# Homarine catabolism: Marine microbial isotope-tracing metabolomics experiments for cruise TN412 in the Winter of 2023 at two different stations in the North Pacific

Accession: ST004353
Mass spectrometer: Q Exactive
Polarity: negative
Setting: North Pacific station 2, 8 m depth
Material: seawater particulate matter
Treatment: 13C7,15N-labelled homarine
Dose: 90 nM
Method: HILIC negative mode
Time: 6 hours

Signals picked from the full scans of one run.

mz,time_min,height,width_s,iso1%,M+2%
151.051,12.82,5.4e4,25,-,-
179.056,12.82,5.2e4,28,-,-
147.056,12.82,4.5e4,14,-,-
72.992,12.82,4.2e4,13,-,-
160.061,12.84,1.0e5,12,-,-
61.115,12.86,1.6e5,40,-,-
132.983,12.86,1.5e5,94,-,-
132.029,12.87,4.1e5,5,6,-
156.942,12.87,2.0e5,165,-,-
61.002,12.89,1.5e5,6,-,-
154.011,12.89,6.2e4,11,-,-
88.039,12.90,5.8e4,13,-,-
211.073,12.90,4.7e4,13,-,-
200.057,12.90,4.1e4,10,-,-
206.937,12.90,4.1e4,14,-,-
243.100,12.90,4.1e4,27,-,-
132.029,12.92,4.5e5,6,-,-
243.049,12.93,4.7e4,20,-,-
221.067,12.95,4.9e4,14,-,-
94.963,12.95,4.4e4,79,-,-
115.075,13.01,2.2e5,214,-,-
61.002,13.01,1.3e5,7,-,-
211.912,13.01,5.8e4,18,-,-
61.017,13.03,3.0e5,6,-,-
283.265,13.03,1.1e5,45,-,-
142.962,13.03,4.9e4,57,-,-
222.915,13.04,1.2e5,125,-,-
341.109,13.04,6.2e4,24,-,-
144.975,13.04,5.3e4,139,-,-
76.003,13.09,5.8e4,44,-,-
328.880,13.12,4.1e4,31,-,-
198.078,13.14,1.5e5,7,-,-
119.060,13.14,1.2e5,7,-,-
216.089,13.14,1.0e5,5,-,-
200.094,13.14,8.6e4,4,-,-
228.089,13.14,6.5e4,10,-,-
200.057,13.14,5.5e4,12,-,-
110.024,13.14,5.3e4,33,-,-
121.059,13.14,4.7e4,19,-,-
188.094,13.14,4.1e4,10,-,-
